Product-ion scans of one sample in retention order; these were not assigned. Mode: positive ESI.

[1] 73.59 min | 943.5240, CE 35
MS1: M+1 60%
m=438.456 h=92 | m=442.449 h=10 | m=467.366 h=25 | m=526.328 h=55 | m=531.426 h=22 | m=544.367 h=41
m=599.672 h=43 | m=665.021 h=34 | m=782.378 h=16 | m=799.828 h=42 | m=828.546 h=74 | m=832.906 h=32
m=834.938 h=62 | m=850.681 h=11 | m=896.927 h=100 | m=909.187 h=10 | m=910.360 h=21 | m=926.302 h=52

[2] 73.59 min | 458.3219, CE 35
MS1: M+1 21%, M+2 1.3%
m=315.345 h=28 | m=316.328 h=13 | m=328.202 h=5 | m=341.310 h=57 | m=342.276 h=53 | m=412.330 h=23
m=413.302 h=29 | m=440.304 h=99 | m=441.385 h=100

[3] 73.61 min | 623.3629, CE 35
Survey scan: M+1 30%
m=200.978 h=6 | m=262.979 h=3 | m=299.256 h=100 | m=315.150 h=3 | m=341.336 h=11 | m=383.281 h=9
m=407.318 h=7 | m=425.366 h=23 | m=443.284 h=42 | m=461.307 h=13 | m=536.428 h=3 | m=549.730 h=4
m=605.368 h=14

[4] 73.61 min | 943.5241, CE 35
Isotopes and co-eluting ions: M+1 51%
m=289.750 h=24 | m=589.273 h=43 | m=658.368 h=69 | m=665.578 h=26 | m=684.350 h=28 | m=743.616 h=31
m=764.524 h=54 | m=794.157 h=31 | m=797.465 h=33 | m=812.429 h=45 | m=813.789 h=100 | m=825.306 h=27
m=827.670 h=32 | m=847.400 h=29 | m=916.707 h=48 | m=926.349 h=38 | m=927.464 h=29 | m=931.280 h=27

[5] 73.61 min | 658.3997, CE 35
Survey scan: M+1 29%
m=318.314 h=69 | m=358.681 h=8 | m=379.907 h=33 | m=442.296 h=4 | m=464.308 h=8 | m=473.147 h=26
m=478.276 h=11 | m=504.273 h=18 | m=536.752 h=7 | m=561.606 h=45 | m=569.482 h=16 | m=571.050 h=27
m=591.722 h=7 | m=602.476 h=13 | m=614.525 h=7 | m=624.283 h=100 | m=629.779 h=4 | m=640.758 h=32

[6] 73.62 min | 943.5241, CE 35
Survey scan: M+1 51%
m=477.427 h=19 | m=543.280 h=46 | m=558.007 h=35 | m=563.082 h=21 | m=676.869 h=22 | m=686.298 h=13
m=725.846 h=15 | m=786.038 h=31 | m=797.659 h=20 | m=802.743 h=17 | m=812.594 h=47 | m=813.449 h=17
m=828.820 h=52 | m=843.762 h=18 | m=865.434 h=59 | m=912.937 h=100 | m=920.847 h=23 | m=935.225 h=29

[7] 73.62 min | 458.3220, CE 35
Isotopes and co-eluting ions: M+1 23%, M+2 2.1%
m=252.015 h=3 | m=315.316 h=32 | m=316.338 h=17 | m=341.298 h=65 | m=342.306 h=25 | m=412.227 h=35
m=413.346 h=28 | m=440.284 h=100 | m=441.269 h=91

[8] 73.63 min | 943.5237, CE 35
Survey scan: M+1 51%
m=441.541 h=36 | m=560.134 h=29 | m=599.627 h=14 | m=616.124 h=34 | m=640.434 h=20 | m=644.566 h=45
m=709.744 h=10 | m=727.391 h=12 | m=734.258 h=40 | m=796.447 h=47 | m=801.988 h=37 | m=820.510 h=55
m=834.351 h=41 | m=861.716 h=100 | m=870.792 h=21 | m=917.773 h=24 | m=922.656 h=37 | m=925.074 h=34

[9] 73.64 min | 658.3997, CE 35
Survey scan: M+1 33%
m=299.332 h=63 | m=300.290 h=51 | m=318.142 h=46 | m=443.276 h=17 | m=444.866 h=29 | m=461.351 h=18
m=473.517 h=32 | m=480.286 h=24 | m=499.395 h=34 | m=561.427 h=16 | m=597.496 h=24 | m=601.420 h=18
m=605.599 h=17 | m=613.359 h=25 | m=624.205 h=100 | m=627.954 h=14 | m=641.043 h=18 | m=641.697 h=21

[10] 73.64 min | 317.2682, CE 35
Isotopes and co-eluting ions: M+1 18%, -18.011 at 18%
m=271.179 h=8 | m=299.249 h=100 | m=302.259 h=3

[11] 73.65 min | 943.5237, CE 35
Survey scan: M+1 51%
m=269.305 h=100 | m=536.277 h=78 | m=544.233 h=71 | m=607.283 h=89 | m=636.200 h=58 | m=810.354 h=60

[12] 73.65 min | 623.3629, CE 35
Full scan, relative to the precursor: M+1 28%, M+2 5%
m=299.271 h=100 | m=300.366 h=84 | m=316.883 h=7 | m=328.276 h=6 | m=341.161 h=18 | m=342.312 h=10
m=383.299 h=6 | m=407.227 h=20 | m=425.317 h=21 | m=426.375 h=18 | m=443.314 h=78 | m=444.395 h=64
m=460.995 h=15 | m=462.234 h=15 | m=511.371 h=8 | m=582.663 h=6 | m=605.367 h=12 | m=606.467 h=24

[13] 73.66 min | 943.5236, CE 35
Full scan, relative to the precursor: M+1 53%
m=423.399 h=34 | m=543.086 h=26 | m=599.696 h=60 | m=615.690 h=23 | m=628.255 h=36 | m=677.640 h=23
m=706.803 h=82 | m=715.475 h=25 | m=716.279 h=50 | m=727.430 h=100 | m=760.794 h=37 | m=797.460 h=94
m=830.295 h=27 | m=837.464 h=27 | m=870.835 h=29 | m=903.702 h=45 | m=924.790 h=61 | m=925.653 h=41

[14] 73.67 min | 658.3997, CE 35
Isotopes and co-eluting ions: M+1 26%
m=317.077 h=19 | m=318.259 h=30 | m=331.264 h=9 | m=391.433 h=16 | m=414.281 h=11 | m=454.896 h=9
m=479.039 h=20 | m=483.520 h=10 | m=588.335 h=23 | m=591.466 h=23 | m=593.547 h=9 | m=611.096 h=19
m=618.228 h=17 | m=624.310 h=100 | m=627.311 h=8 | m=640.698 h=15 | m=641.510 h=35 | m=647.590 h=22

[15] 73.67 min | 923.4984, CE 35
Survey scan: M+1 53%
m=423.498 h=41 | m=435.365 h=20 | m=581.079 h=15 | m=585.367 h=34 | m=679.454 h=27 | m=681.669 h=20
m=725.065 h=27 | m=756.948 h=17 | m=808.456 h=22 | m=822.475 h=19 | m=848.894 h=25 | m=871.869 h=18
m=875.117 h=32 | m=876.549 h=33 | m=879.500 h=60 | m=880.527 h=18 | m=894.812 h=39 | m=907.056 h=100

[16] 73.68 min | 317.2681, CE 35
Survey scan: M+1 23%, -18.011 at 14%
m=299.357 h=100

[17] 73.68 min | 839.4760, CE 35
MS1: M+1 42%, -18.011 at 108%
m=439.000 h=33 | m=495.063 h=54 | m=504.413 h=38 | m=550.416 h=50 | m=557.125 h=31 | m=558.626 h=30
m=568.478 h=21 | m=571.288 h=31 | m=611.313 h=22 | m=667.587 h=26 | m=679.311 h=26 | m=680.518 h=44
m=717.233 h=100 | m=722.252 h=34 | m=738.333 h=33 | m=785.232 h=23 | m=786.000 h=22 | m=807.477 h=21

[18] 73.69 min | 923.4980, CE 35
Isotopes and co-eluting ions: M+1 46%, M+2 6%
m=423.380 h=22 | m=566.919 h=70 | m=581.596 h=82 | m=585.358 h=67 | m=588.379 h=16 | m=599.492 h=11
m=663.181 h=13 | m=686.552 h=13 | m=724.797 h=42 | m=725.471 h=10 | m=743.158 h=15 | m=792.609 h=31
m=850.904 h=55 | m=860.540 h=27 | m=861.549 h=16 | m=889.987 h=100 | m=905.761 h=12 | m=907.526 h=31

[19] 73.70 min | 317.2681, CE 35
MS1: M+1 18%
m=299.248 h=100

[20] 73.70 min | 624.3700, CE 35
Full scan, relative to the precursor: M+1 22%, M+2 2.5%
m=299.229 h=100 | m=300.331 h=59 | m=316.035 h=7 | m=317.187 h=7 | m=341.304 h=5 | m=342.364 h=5
m=383.130 h=12 | m=425.335 h=32 | m=426.314 h=15 | m=438.434 h=6 | m=443.307 h=52 | m=444.138 h=69
m=462.384 h=7 | m=478.409 h=5 | m=526.514 h=8 | m=580.058 h=5 | m=605.614 h=6 | m=606.451 h=18

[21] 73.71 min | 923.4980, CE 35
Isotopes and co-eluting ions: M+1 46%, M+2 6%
m=329.325 h=15 | m=423.747 h=17 | m=441.321 h=15 | m=538.337 h=18 | m=567.117 h=18 | m=568.101 h=40
m=581.651 h=55 | m=582.322 h=62 | m=707.713 h=20 | m=726.080 h=100 | m=738.513 h=11 | m=744.046 h=31
m=793.422 h=13 | m=833.442 h=35 | m=853.996 h=19 | m=865.394 h=12 | m=880.286 h=20 | m=897.399 h=18

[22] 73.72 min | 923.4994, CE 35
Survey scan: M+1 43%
m=365.678 h=15 | m=423.332 h=60 | m=566.979 h=38 | m=581.387 h=70 | m=599.580 h=86 | m=725.205 h=97
m=743.397 h=18 | m=758.690 h=13 | m=761.397 h=15 | m=765.027 h=11 | m=794.558 h=22 | m=850.277 h=13
m=860.126 h=64 | m=863.625 h=12 | m=865.174 h=14 | m=891.979 h=23 | m=905.687 h=23 | m=907.386 h=100

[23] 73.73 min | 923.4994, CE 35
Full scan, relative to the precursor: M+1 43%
m=424.391 h=44 | m=439.041 h=37 | m=566.993 h=75 | m=567.764 h=42 | m=581.793 h=71 | m=582.414 h=30
m=585.631 h=22 | m=694.572 h=23 | m=725.434 h=100 | m=726.434 h=35 | m=744.321 h=73 | m=780.687 h=34
m=784.026 h=30 | m=795.602 h=34 | m=820.921 h=23 | m=848.332 h=25 | m=851.785 h=46 | m=906.595 h=81

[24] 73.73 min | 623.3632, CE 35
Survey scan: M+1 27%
m=299.248 h=100 | m=300.320 h=37 | m=327.216 h=6 | m=341.392 h=8 | m=371.419 h=5 | m=383.263 h=5
m=395.333 h=5 | m=407.271 h=13 | m=425.393 h=22 | m=426.364 h=10 | m=443.291 h=64 | m=444.317 h=38
m=461.431 h=17 | m=462.471 h=5 | m=575.072 h=5 | m=587.986 h=9 | m=605.331 h=12 | m=606.280 h=15

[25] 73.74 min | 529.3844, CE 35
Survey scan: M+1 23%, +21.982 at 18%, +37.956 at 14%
m=362.367 h=32 | m=380.306 h=18 | m=398.344 h=100 | m=493.342 h=10 | m=511.436 h=22 | m=518.778 h=3

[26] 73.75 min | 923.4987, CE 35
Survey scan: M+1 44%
m=366.139 h=21 | m=423.361 h=62 | m=424.402 h=88 | m=435.499 h=26 | m=566.993 h=51 | m=568.030 h=75
m=581.299 h=39 | m=582.155 h=60 | m=600.397 h=35 | m=725.789 h=100 | m=726.496 h=32 | m=759.401 h=26
m=793.025 h=29 | m=828.156 h=41 | m=880.004 h=44 | m=898.739 h=29 | m=906.519 h=30 | m=909.129 h=45

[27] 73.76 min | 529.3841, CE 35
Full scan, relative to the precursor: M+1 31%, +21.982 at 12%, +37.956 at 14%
m=362.310 h=37 | m=380.393 h=13 | m=398.298 h=100 | m=475.245 h=3 | m=493.378 h=10 | m=510.665 h=4
m=511.396 h=23

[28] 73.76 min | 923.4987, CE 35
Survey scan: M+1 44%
m=322.293 h=19 | m=437.422 h=15 | m=441.745 h=18 | m=568.124 h=68 | m=569.474 h=29 | m=572.606 h=16
m=586.517 h=100 | m=606.745 h=24 | m=667.476 h=25 | m=726.589 h=59 | m=749.591 h=33 | m=784.540 h=11
m=906.480 h=8

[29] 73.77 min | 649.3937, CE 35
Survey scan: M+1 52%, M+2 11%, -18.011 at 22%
m=280.277 h=13 | m=283.210 h=21 | m=306.209 h=37 | m=341.238 h=14 | m=437.469 h=100 | m=475.265 h=50
m=476.744 h=24 | m=518.483 h=23 | m=534.171 h=30 | m=559.736 h=20 | m=567.892 h=35 | m=573.484 h=30
m=613.193 h=85 | m=613.934 h=16 | m=625.987 h=31 | m=631.060 h=62 | m=632.579 h=62 | m=636.319 h=31

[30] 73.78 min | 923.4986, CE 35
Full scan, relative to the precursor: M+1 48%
m=299.318 h=22 | m=423.090 h=23 | m=467.302 h=25 | m=551.563 h=23 | m=568.417 h=24 | m=581.202 h=29
m=582.505 h=31 | m=583.471 h=44 | m=695.506 h=24 | m=725.858 h=27 | m=727.091 h=42 | m=732.853 h=38
m=767.498 h=17 | m=784.636 h=22 | m=811.720 h=19 | m=824.797 h=26 | m=837.918 h=36 | m=907.296 h=100

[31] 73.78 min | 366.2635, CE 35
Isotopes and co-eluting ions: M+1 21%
m=105.921 h=8 | m=173.187 h=5 | m=187.211 h=3 | m=233.166 h=5 | m=243.267 h=27 | m=258.183 h=5
m=261.229 h=100 | m=270.297 h=4 | m=272.124 h=4 | m=284.114 h=6 | m=330.255 h=8 | m=348.314 h=47
m=351.014 h=3

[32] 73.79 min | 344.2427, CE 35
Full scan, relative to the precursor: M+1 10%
m=225.084 h=10 | m=326.266 h=100

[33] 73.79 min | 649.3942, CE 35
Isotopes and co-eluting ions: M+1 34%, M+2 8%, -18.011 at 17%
m=243.074 h=11 | m=312.968 h=28 | m=432.089 h=14 | m=500.507 h=18 | m=502.469 h=12 | m=517.391 h=16
m=535.286 h=10 | m=553.543 h=12 | m=556.329 h=18 | m=583.061 h=19 | m=605.460 h=32 | m=611.305 h=11
m=613.267 h=48 | m=614.946 h=34 | m=631.087 h=100 | m=631.799 h=28 | m=632.567 h=11 | m=638.905 h=24

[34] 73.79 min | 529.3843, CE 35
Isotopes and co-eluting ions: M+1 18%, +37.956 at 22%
m=362.358 h=28 | m=380.302 h=17 | m=398.389 h=100 | m=470.308 h=3 | m=493.284 h=13 | m=511.441 h=30
m=517.910 h=4

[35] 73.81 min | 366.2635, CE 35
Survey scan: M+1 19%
m=106.001 h=11 | m=161.108 h=4 | m=163.011 h=6 | m=186.129 h=5 | m=243.202 h=41 | m=261.266 h=100
m=265.152 h=4 | m=270.250 h=5 | m=310.300 h=5 | m=322.262 h=4 | m=330.163 h=4 | m=348.211 h=39

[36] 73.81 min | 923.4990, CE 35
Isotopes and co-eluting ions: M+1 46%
m=392.670 h=35 | m=423.399 h=72 | m=424.250 h=55 | m=425.513 h=34 | m=568.226 h=54 | m=583.225 h=86
m=599.559 h=35 | m=693.166 h=23 | m=699.592 h=17 | m=726.851 h=60 | m=794.461 h=26 | m=813.895 h=16
m=824.383 h=40 | m=879.886 h=31 | m=893.908 h=25 | m=907.400 h=100 | m=908.456 h=30 | m=910.186 h=21

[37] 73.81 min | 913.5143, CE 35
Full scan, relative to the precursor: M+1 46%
m=445.706 h=29 | m=545.504 h=56 | m=582.141 h=24 | m=632.853 h=63 | m=635.453 h=25 | m=697.563 h=40
m=723.207 h=23 | m=729.841 h=29 | m=745.658 h=57 | m=758.621 h=26 | m=764.468 h=49 | m=773.988 h=23
m=785.409 h=25 | m=832.062 h=100 | m=880.099 h=27 | m=895.415 h=38 | m=897.317 h=38 | m=900.144 h=68

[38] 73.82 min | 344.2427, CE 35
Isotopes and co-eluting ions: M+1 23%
m=225.168 h=10 | m=300.373 h=4 | m=325.373 h=11 | m=326.278 h=100

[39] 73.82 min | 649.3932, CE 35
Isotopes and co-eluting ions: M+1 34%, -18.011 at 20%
m=321.904 h=26 | m=342.156 h=20 | m=423.983 h=25 | m=470.270 h=15 | m=493.423 h=14 | m=500.156 h=37
m=518.476 h=13 | m=536.906 h=51 | m=538.479 h=27 | m=560.253 h=15 | m=561.284 h=17 | m=562.610 h=34
m=567.241 h=28 | m=573.727 h=14 | m=605.944 h=56 | m=613.509 h=87 | m=631.410 h=100 | m=637.087 h=49

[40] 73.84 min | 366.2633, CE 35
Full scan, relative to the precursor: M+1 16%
m=105.868 h=10 | m=163.057 h=4 | m=172.092 h=3 | m=177.154 h=4 | m=243.148 h=27 | m=244.251 h=3
m=258.165 h=3 | m=261.201 h=100 | m=270.164 h=3 | m=279.215 h=4 | m=282.197 h=3 | m=310.188 h=4
m=320.351 h=4 | m=322.259 h=4 | m=348.321 h=50

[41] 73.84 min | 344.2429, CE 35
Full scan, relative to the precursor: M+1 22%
m=225.140 h=8 | m=326.266 h=100

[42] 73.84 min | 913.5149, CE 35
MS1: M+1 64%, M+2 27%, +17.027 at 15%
m=545.437 h=52 | m=546.475 h=26 | m=560.481 h=29 | m=570.156 h=38 | m=580.988 h=64 | m=595.021 h=33
m=645.447 h=27 | m=745.443 h=54 | m=764.523 h=30 | m=783.525 h=40 | m=801.377 h=48 | m=835.827 h=99
m=852.475 h=38 | m=869.872 h=100 | m=875.149 h=71 | m=881.086 h=75 | m=895.238 h=97 | m=898.872 h=31

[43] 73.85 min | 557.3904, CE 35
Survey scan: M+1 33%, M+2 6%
m=399.301 h=6 | m=426.235 h=100 | m=427.349 h=98 | m=440.325 h=4 | m=441.292 h=3 | m=539.373 h=5
m=540.336 h=16

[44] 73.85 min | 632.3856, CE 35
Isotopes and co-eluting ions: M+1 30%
m=426.116 h=3 | m=509.326 h=14 | m=527.056 h=6 | m=559.554 h=5 | m=596.408 h=47 | m=614.293 h=100

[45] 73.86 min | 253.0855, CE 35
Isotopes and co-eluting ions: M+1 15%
m=128.866 h=15 | m=150.958 h=100 | m=151.898 h=5 | m=175.143 h=4 | m=185.162 h=4 | m=188.993 h=3
m=197.139 h=6 | m=225.019 h=13 | m=235.173 h=37 | m=236.138 h=4 | m=238.011 h=35

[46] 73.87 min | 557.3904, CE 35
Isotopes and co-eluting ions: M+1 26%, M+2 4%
m=398.273 h=4 | m=426.289 h=100 | m=440.239 h=4 | m=539.476 h=8

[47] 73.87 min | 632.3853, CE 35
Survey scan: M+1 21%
m=299.203 h=4 | m=329.115 h=4 | m=338.981 h=11 | m=365.235 h=4 | m=493.697 h=36 | m=509.219 h=16
m=559.419 h=5 | m=578.227 h=12 | m=581.997 h=6 | m=586.338 h=11 | m=596.305 h=65 | m=613.802 h=31
m=614.450 h=100

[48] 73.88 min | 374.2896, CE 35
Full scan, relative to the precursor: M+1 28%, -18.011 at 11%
m=338.393 h=6 | m=356.384 h=100

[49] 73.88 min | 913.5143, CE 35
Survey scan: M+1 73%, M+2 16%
m=338.161 h=36 | m=494.246 h=30 | m=547.397 h=35 | m=629.442 h=29 | m=633.407 h=48 | m=724.734 h=51
m=746.653 h=52 | m=791.353 h=32 | m=794.494 h=59 | m=795.163 h=30 | m=803.753 h=100 | m=814.591 h=39
m=832.413 h=38 | m=863.267 h=44 | m=876.069 h=28 | m=895.643 h=64 | m=897.463 h=40 | m=900.979 h=71

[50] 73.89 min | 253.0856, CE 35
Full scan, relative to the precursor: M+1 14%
m=128.932 h=7 | m=150.949 h=100 | m=151.997 h=10 | m=179.127 h=9 | m=185.150 h=5 | m=197.160 h=13
m=207.092 h=4 | m=217.220 h=5 | m=225.040 h=18 | m=235.153 h=25 | m=238.104 h=34 | m=239.167 h=9

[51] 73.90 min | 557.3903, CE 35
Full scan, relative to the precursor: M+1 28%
m=398.233 h=4 | m=426.242 h=100 | m=539.482 h=9

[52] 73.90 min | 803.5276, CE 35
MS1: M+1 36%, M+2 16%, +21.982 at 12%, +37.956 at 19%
m=319.257 h=5 | m=347.084 h=16 | m=460.300 h=34 | m=558.746 h=8 | m=559.412 h=100 | m=672.448 h=94
m=785.292 h=5

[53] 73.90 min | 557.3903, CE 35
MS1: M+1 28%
m=399.346 h=6 | m=426.237 h=65 | m=427.295 h=100 | m=539.424 h=6 | m=540.429 h=12

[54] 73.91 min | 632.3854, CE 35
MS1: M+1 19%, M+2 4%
m=426.093 h=8 | m=509.152 h=18 | m=514.012 h=3 | m=526.774 h=4 | m=527.384 h=3 | m=596.362 h=56
m=597.314 h=4 | m=614.316 h=100

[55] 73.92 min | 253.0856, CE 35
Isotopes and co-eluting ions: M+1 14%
m=129.099 h=8 | m=150.962 h=100 | m=152.201 h=5 | m=154.124 h=3 | m=179.131 h=3 | m=217.216 h=4
m=225.154 h=14 | m=235.146 h=38 | m=237.765 h=19 | m=238.906 h=6 | m=251.309 h=5

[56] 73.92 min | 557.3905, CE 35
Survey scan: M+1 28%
m=398.209 h=4 | m=426.231 h=100 | m=539.430 h=7

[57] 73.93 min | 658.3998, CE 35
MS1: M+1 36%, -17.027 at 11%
m=282.991 h=10 | m=317.094 h=100 | m=360.231 h=12 | m=478.663 h=13 | m=509.477 h=11 | m=526.324 h=14
m=556.562 h=15 | m=559.078 h=9 | m=566.763 h=13 | m=582.223 h=13 | m=595.272 h=11 | m=596.514 h=10
m=602.909 h=19 | m=610.257 h=12 | m=619.793 h=21 | m=623.223 h=94 | m=637.363 h=20 | m=640.239 h=66

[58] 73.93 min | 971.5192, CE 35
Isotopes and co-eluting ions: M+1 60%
m=508.802 h=29 | m=679.472 h=22 | m=694.182 h=46 | m=727.621 h=32 | m=741.097 h=57 | m=756.510 h=38
m=762.616 h=17 | m=881.694 h=13 | m=894.195 h=81 | m=922.972 h=29 | m=934.567 h=23 | m=945.508 h=65
m=953.769 h=100

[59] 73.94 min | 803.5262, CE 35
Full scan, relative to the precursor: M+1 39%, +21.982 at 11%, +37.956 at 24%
m=347.101 h=10 | m=450.309 h=3 | m=460.248 h=23 | m=489.061 h=5 | m=493.657 h=3 | m=559.349 h=90
m=644.694 h=5 | m=672.456 h=100 | m=737.502 h=4 | m=782.515 h=3 | m=784.553 h=3 | m=785.426 h=4
m=791.325 h=4

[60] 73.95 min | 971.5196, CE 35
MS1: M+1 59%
m=455.172 h=65 | m=592.348 h=34 | m=653.649 h=37 | m=687.412 h=43 | m=700.431 h=41 | m=707.504 h=38
m=771.191 h=58 | m=778.918 h=51 | m=789.302 h=37 | m=808.407 h=61 | m=812.433 h=41 | m=839.984 h=37
m=878.412 h=100 | m=885.993 h=42 | m=896.370 h=72 | m=925.117 h=40 | m=926.893 h=64 | m=949.475 h=52

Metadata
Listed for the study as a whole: food metagenome, blank sample
MS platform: LTQ-FT (Thermo Fisher Scientific)
Sample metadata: food: Natto; organism: food metagenome
Data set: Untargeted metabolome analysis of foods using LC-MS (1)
